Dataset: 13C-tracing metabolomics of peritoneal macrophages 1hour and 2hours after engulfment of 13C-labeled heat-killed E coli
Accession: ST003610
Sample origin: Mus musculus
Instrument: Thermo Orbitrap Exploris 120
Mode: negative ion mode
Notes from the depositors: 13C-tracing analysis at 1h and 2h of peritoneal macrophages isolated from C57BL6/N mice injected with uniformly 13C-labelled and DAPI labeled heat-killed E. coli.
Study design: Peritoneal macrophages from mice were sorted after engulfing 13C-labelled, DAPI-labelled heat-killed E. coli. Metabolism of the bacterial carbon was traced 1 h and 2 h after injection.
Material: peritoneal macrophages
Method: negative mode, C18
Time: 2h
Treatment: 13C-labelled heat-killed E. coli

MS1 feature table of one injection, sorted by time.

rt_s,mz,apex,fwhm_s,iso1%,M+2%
151,365.239,1.5e5,8,-,-
151,160.868,1.3e5,6,-,-
151,666.319,1.2e5,5,-,-
151,128.035,9.4e4,3,-,-
152,788.567,2.3e5,2,-,-
152,187.098,1.7e5,6,-,-
152,375.281,1.2e5,2,-,-
152,284.268,1.1e5,3,-,-
152,614.562,9.4e4,4,-,-
152,98.395,6.2e5,5,-,-
152,160.937,2.2e5,1,-,-
152,447.245,2.2e5,4,-,-
152,169.834,1.4e5,8,-,-
152,91.506,5.9e5,1,-,-
152,774.568,3.7e5,1,72,-
152,91.618,2.6e5,1,-,-
152,266.151,2.1e5,8,-,-
152,97.328,2.0e5,2,-,-
152,779.585,1.9e5,2,-,-
152,699.478,1.7e5,5,-,-
152,80.002,1.6e5,6,-,-
152,91.816,1.2e5,4,-,-
152,785.534,1.9e5,2,-,-
152,647.466,1.2e5,8,-,-
152,629.369,1.2e5,2,-,-
153,389.325,4.0e5,3,-,-
153,98.618,3.9e5,2,-,-
153,160.937,2.1e5,1,-,-
153,91.567,7.7e4,4,-,-
153,409.291,2.8e5,14,-,-
153,365.284,2.6e5,18,-,-
153,221.390,2.4e5,2,-,-
153,519.258,2.1e5,7,-,-
153,723.572,1.8e5,2,-,-
153,899.598,1.8e5,2,-,-
153,914.581,1.7e5,5,-,-
153,199.007,1.3e5,1,-,-
153,509.394,1.2e5,2,-,-
153,221.386,1.2e5,2,-,-
153,457.275,1.1e5,3,-,-
153,367.246,4.0e5,4,-,-
153,389.285,1.9e5,5,-,-
153,448.187,1.4e5,4,-,-
153,529.298,7.8e4,2,-,-
154,901.603,3.3e5,2,59,56
154,693.471,3.0e5,2,-,-
154,686.469,1.7e5,2,-,-
154,723.497,1.6e5,5,-,-
154,255.088,1.6e5,5,-,-
154,673.481,1.3e5,2,-,-
154,185.075,1.3e5,4,-,-
154,127.341,1.3e5,3,-,-
154,733.534,1.2e5,1,-,-
154,366.210,2.5e5,1,-,-
154,735.505,1.6e5,2,-,-
154,125.900,1.4e5,3,-,-
154,201.957,4.9e5,33,-,-
154,160.937,2.1e5,5,-,-
154,809.518,1.9e5,2,-,-
154,171.103,1.8e5,2,-,-
154,299.259,1.6e5,6,-,-
154,525.375,1.1e5,4,-,-
154,389.292,3.6e5,3,-,-
154,91.317,3.0e5,2,-,-
154,248.582,2.1e5,5,-,-
154,335.022,1.3e5,4,-,-
154,612.385,1.0e5,5,-,-
154,173.046,9.8e4,4,-,-
154,405.304,8.7e4,2,-,-
155,97.328,2.2e5,2,-,-
155,851.589,1.9e5,2,-,-
155,762.508,1.2e5,4,-,-
155,305.216,1.2e5,12,-,-
155,433.167,1.2e5,5,-,-
155,343.267,1.1e5,4,-,-
155,721.502,3.2e5,3,-,-
155,665.317,2.2e5,2,-,-
155,298.156,2.1e5,5,-,-
155,471.274,1.9e5,18,-,-
155,415.211,1.7e5,4,-,-
155,685.463,1.1e5,2,-,-
155,405.286,7.9e4,2,-,-
155,457.258,6.0e5,18,-,-
155,185.028,4.5e5,14,-,-
155,813.548,1.4e5,4,-,-
155,135.902,1.2e5,9,-,-
155,509.342,3.1e5,11,-,-
155,602.358,2.5e5,2,-,-
155,71.014,2.4e5,15,-,-
155,864.560,2.4e5,4,-,-
155,97.328,2.0e5,1,-,-
155,338.237,1.6e5,11,-,-
155,804.576,1.5e5,3,-,-
155,575.249,1.4e5,3,-,-
155,351.231,1.4e5,5,-,-
155,127.341,1.4e5,2,-,-
155,418.344,1.3e5,1,-,-
155,313.165,1.3e5,8,-,-
155,450.297,1.3e5,4,-,-
155,112.999,1.3e5,2,-,-
155,673.481,1.3e5,3,-,-
155,849.644,1.2e5,3,-,-
155,817.579,1.2e5,2,-,-
155,522.221,1.1e5,2,-,-
155,115.921,9.0e4,1,-,-
155,871.691,8.7e4,2,-,-
156,118.933,5.2e5,29,-,-
156,367.246,4.7e5,7,-,-
156,763.572,3.5e5,2,-,-
156,370.262,3.0e5,65,-,-
156,241.217,1.8e5,3,-,-
156,895.571,1.4e5,2,-,-
156,439.262,1.3e5,1,-,-
156,168.989,1.2e5,4,-,-
156,125.900,1.1e5,3,-,-
156,83.058,2.4e5,2,-,-
156,681.553,1.2e5,2,-,-
156,423.253,1.1e5,2,-,-
156,761.560,2.2e5,2,-,-
156,617.482,1.2e5,2,-,-
156,140.986,1.2e5,4,-,-
156,411.234,1.2e5,2,-,-
156,752.590,1.2e5,3,-,-
156,341.044,1.1e5,4,-,-
156,704.568,9.9e4,2,-,-
156,598.371,9.2e4,2,-,-
156,409.262,8.8e4,2,-,-
157,377.300,4.7e5,2,-,-
157,128.035,1.4e5,2,-,-
157,413.232,1.3e5,2,-,-
157,701.513,1.2e5,14,-,-
157,330.292,9.1e4,3,-,-
157,459.255,2.6e5,38,-,-
157,125.900,1.1e5,4,-,-
157,660.380,8.6e4,4,-,-
157,517.261,3.9e5,24,-,-
157,554.346,2.7e5,6,-,-
157,415.262,2.6e5,2,-,-
157,86.172,1.9e5,2,-,-
157,97.328,1.9e5,2,-,-
157,430.216,1.7e5,2,-,-
157,686.973,1.6e5,4,-,-
157,732.439,1.5e5,14,-,-
157,831.492,1.5e5,1,-,-
157,551.363,1.5e5,5,-,-
157,149.995,1.4e5,4,-,-
157,698.471,1.1e5,3,-,-
157,148.994,1.0e5,5,-,-
157,789.587,1.0e5,1,-,-
157,389.325,3.4e5,2,-,-
157,95.728,1.9e5,2,-,-
157,539.326,1.5e5,4,-,-
157,382.263,1.0e5,2,-,-
158,132.868,2.3e5,15,-,-
158,586.362,2.1e5,21,-,-
158,458.261,1.9e5,17,-,-
158,699.478,1.4e5,1,-,-
158,96.020,1.3e5,3,-,-
158,369.267,5.6e5,2,-,-
158,141.017,1.7e5,15,-,-
158,389.283,1.5e5,3,-,-
158,629.369,1.3e5,8,-,-
158,199.007,1.2e5,8,-,-
158,278.055,9.4e4,5,-,-
158,592.337,8.8e4,3,-,-
158,323.190,2.2e5,1,-,-
158,766.582,2.0e5,2,-,-
158,540.331,1.7e5,7,-,-
158,127.341,1.5e5,4,-,-
158,65.015,1.5e5,8,-,-
158,279.164,1.5e5,5,-,-
158,521.397,1.6e5,3,-,-
158,126.905,1.2e5,6,-,-
158,115.921,1.1e5,5,-,-
158,65.482,9.6e4,31,-,-
159,134.866,1.1e5,5,-,-
159,331.284,7.8e4,2,-,-
159,399.221,1.8e5,2,-,-
159,523.217,1.1e5,2,-,-
159,823.549,4.3e5,2,60,-
159,777.626,3.7e5,2,61,-
159,516.284,3.4e5,14,-,-
159,532.299,3.0e5,7,-,-
159,375.278,2.1e5,3,-,-
159,518.281,1.9e5,9,-,-
159,661.376,1.7e5,7,-,-
159,97.328,1.7e5,2,-,-
159,72.993,1.6e5,4,-,-
159,612.261,1.5e5,10,-,-
159,492.192,1.4e5,4,-,-
159,278.050,1.4e5,9,-,-
159,575.248,1.2e5,6,-,-
159,307.195,1.1e5,2,-,-
159,823.583,8.6e4,2,-,-
159,368.249,8.4e4,2,-,-
159,711.506,2.8e5,2,61,-
159,849.565,2.1e5,2,58,-
159,448.187,2.0e5,9,-,-
159,869.555,1.4e5,2,-,-
159,547.235,1.1e5,4,-,-
159,729.564,8.9e4,2,-,-
160,160.937,2.1e5,1,-,-
160,537.394,2.0e5,8,-,-
160,762.529,1.2e5,4,-,-
160,524.380,1.1e5,2,-,-
160,767.543,1.1e5,2,-,-
160,147.019,8.0e4,2,-,-
160,389.325,3.0e5,2,-,-
160,341.044,1.1e5,3,-,-
160,501.230,1.4e5,2,-,-
160,798.537,1.1e5,4,-,-
160,824.577,1.1e5,3,-,-
160,173.045,1.1e5,6,-,-
160,425.186,1.1e5,1,-,-
161,365.226,5.4e5,2,-,-
161,659.544,3.1e5,2,55,-
161,66.010,1.7e5,3,-,-
161,681.552,1.7e5,10,-,-
161,375.309,1.6e5,6,-,-
161,367.223,1.6e5,2,-,-
161,149.995,1.3e5,4,-,-
161,769.535,1.3e5,7,64,-
161,673.481,1.0e5,4,-,-
161,121.016,7.8e4,2,-,-
161,503.209,5.7e5,15,-,-
161,533.303,1.5e5,4,-,-
161,135.042,1.3e5,3,-,-
161,362.282,1.3e5,4,-,-
161,255.088,1.1e5,3,-,-
161,88.004,8.8e4,2,-,-
161,127.341,1.6e5,2,-,-
161,899.565,1.5e5,1,-,-
161,804.575,1.4e5,19,-,-
161,327.180,1.1e5,4,-,-
161,813.547,1.1e5,5,-,-
161,511.350,9.5e4,2,-,-
161,773.633,9.4e4,3,-,-
161,617.482,8.9e4,4,-,-
161,674.467,7.8e4,2,-,-
161,134.897,3.8e5,2,-,-
161,160.911,1.3e5,14,-,-
161,214.859,1.1e5,3,-,-
161,382.263,1.1e5,3,-,-
161,411.288,9.5e4,3,-,-
162,369.268,6.2e5,5,-,-
162,648.308,1.8e5,4,-,-
162,178.067,1.5e5,9,-,-
162,613.560,1.5e5,10,-,-
162,160.937,3.0e5,4,-,-
162,450.298,1.4e5,5,-,-
162,335.236,1.4e5,3,-,-
162,762.508,1.4e5,4,-,-
162,127.341,1.3e5,4,-,-
162,521.397,1.2e5,2,-,-
162,513.302,1.2e5,2,-,-
162,275.072,9.9e4,6,-,-
162,389.324,3.3e5,5,-,-
162,93.021,2.2e5,5,-,-
162,299.259,2.1e5,3,-,-
162,673.965,1.9e5,11,-,-
162,289.070,1.5e5,8,-,-
162,455.268,1.1e5,5,-,-
162,366.283,1.1e5,2,-,-
162,821.534,9.0e4,2,-,-
162,202.958,7.5e4,2,-,-
162,733.434,1.6e5,10,-,-
162,733.502,1.1e5,2,-,-
162,413.231,9.9e4,3,-,-
162,126.905,9.8e4,8,-,-
162,765.527,9.5e4,4,-,-
163,65.260,2.1e5,65,-,-
163,97.328,1.6e5,6,-,-
163,467.232,1.4e5,5,-,-
163,660.380,1.4e5,5,-,-
163,185.075,1.4e5,8,-,-
163,91.816,1.2e5,8,-,-
163,377.300,4.9e5,5,-,-
163,140.986,1.4e5,3,-,-
163,471.264,1.1e5,4,-,-
163,331.284,6.7e4,2,-,-
163,418.344,1.8e5,5,-,-
163,688.581,1.6e5,5,-,-
163,509.330,1.4e5,7,-,-
163,127.341,1.4e5,4,-,-
163,351.231,1.4e5,1,-,-
163,898.589,1.3e5,1,-,-
163,343.177,1.2e5,4,-,-
163,779.573,1.1e5,1,-,-
163,525.357,1.1e5,4,-,-
163,160.943,1.0e5,5,-,-
163,429.245,9.6e4,2,-,-
164,825.565,5.2e5,4,44,17
164,504.211,1.7e5,5,-,-
164,147.019,1.1e5,3,-,-
164,501.248,1.1e5,5,-,-
164,313.165,1.1e5,2,-,-
164,462.299,1.0e5,6,-,-
164,75.009,9.4e4,2,-,-
164,405.286,8.3e4,2,-,-
164,134.897,3.7e5,3,-,-
164,580.361,1.7e5,5,-,-
164,837.547,1.6e5,1,-,-
164,103.040,1.3e5,5,-,-
164,341.044,1.2e5,2,-,-
164,573.324,1.0e5,5,-,-
164,101.024,1.0e5,5,-,-
164,173.082,1.0e5,2,-,-
164,375.221,2.2e5,2,-,-
164,753.625,1.8e5,2,-,-
164,687.506,1.8e5,2,-,-
164,551.363,1.5e5,9,-,-
164,876.506,1.4e5,4,-,-
164,381.300,1.2e5,1,-,-
164,501.230,9.8e4,3,-,-
164,112.015,9.1e4,2,-,-
164,797.533,4.2e5,3,-,-
164,315.210,2.9e5,2,-,-
164,375.278,1.7e5,1,-,-
164,762.530,1.5e5,4,-,-
164,547.235,1.1e5,6,-,-
165,365.277,4.8e5,10,-,-
165,365.284,3.0e5,2,-,-
165,365.226,2.9e5,2,-,-
165,761.534,1.4e5,2,-,-
165,518.263,1.2e5,2,-,-
165,83.025,1.0e5,4,-,-
165,473.270,9.9e4,3,-,-
165,382.263,8.4e4,2,-,-
165,370.269,7.9e4,2,-,-
165,329.249,6.1e5,2,28,-
165,367.222,1.6e5,1,-,-
165,121.016,1.2e5,19,-,-
165,587.324,1.0e5,3,-,-
165,372.294,7.5e4,2,-,-
165,521.397,1.3e5,10,-,-
165,128.035,1.2e5,4,-,-
165,338.237,1.2e5,3,-,-
165,125.900,1.1e5,3,-,-
165,659.544,1.1e5,1,-,-
165,787.552,2.6e5,2,-,-
165,750.544,1.8e5,11,-,-
165,752.560,1.5e5,17,-,-
165,564.250,1.5e5,8,-,-
165,151.874,1.2e5,5,-,-
165,572.516,1.1e5,2,-,-
165,748.550,9.0e4,2,-,-
166,769.623,5.9e5,3,28,-
166,764.606,2.7e5,3,-,-
166,765.610,2.6e5,2,-,-
166,556.318,2.3e5,4,-,-
166,571.112,2.1e5,1,-,-
166,97.328,1.5e5,3,-,-
166,344.170,1.3e5,3,-,-
166,82.972,1.3e5,13,-,-
166,353.031,1.2e5,6,-,-
166,469.293,9.6e4,5,-,-
166,845.633,9.4e4,4,-,-
166,700.482,9.1e4,2,-,-
166,381.240,8.1e4,4,-,-
166,767.617,4.9e5,2,50,-
166,766.613,4.8e5,3,-,-
166,91.317,2.9e5,2,-,-
166,772.633,2.1e5,2,-,-
166,493.188,1.0e5,3,-,-
166,115.921,9.9e4,2,-,-
166,847.570,9.7e4,1,-,-
166,396.296,9.4e4,8,-,-
166,101.510,8.9e4,1,-,-
166,367.247,2.7e5,3,-,-
166,415.307,2.2e5,1,-,-
166,509.342,2.2e5,3,-,-
166,750.561,9.5e4,2,-,-
166,763.571,8.6e4,2,-,-
166,775.572,8.2e4,2,-,-
167,394.262,2.4e5,1,-,-
167,776.576,2.4e5,2,-,-
167,125.899,1.4e5,6,-,-
167,733.434,1.3e5,4,-,-
167,393.278,1.1e5,5,-,-
167,401.290,1.1e5,3,-,-
167,140.986,7.9e4,6,-,-
167,673.481,1.4e5,14,-,-
167,127.341,1.3e5,3,-,-
167,701.539,1.3e5,5,-,-
167,169.834,1.6e5,10,-,-
167,539.390,1.3e5,2,-,-
167,682.591,1.1e5,9,-,-
167,313.165,1.1e5,3,-,-
167,365.343,9.9e4,2,-,-
167,765.569,8.5e4,3,-,-
167,369.268,6.5e5,13,-,-
167,825.564,4.5e5,2,-,-
167,488.271,2.6e5,20,-,-
167,509.330,1.7e5,1,-,-
167,767.542,1.4e5,10,-,-
167,557.321,1.2e5,4,-,-
167,255.088,1.1e5,5,-,-
167,448.239,1.1e5,2,-,-
167,439.284,1.0e5,6,-,-
167,65.014,9.9e4,1,-,-
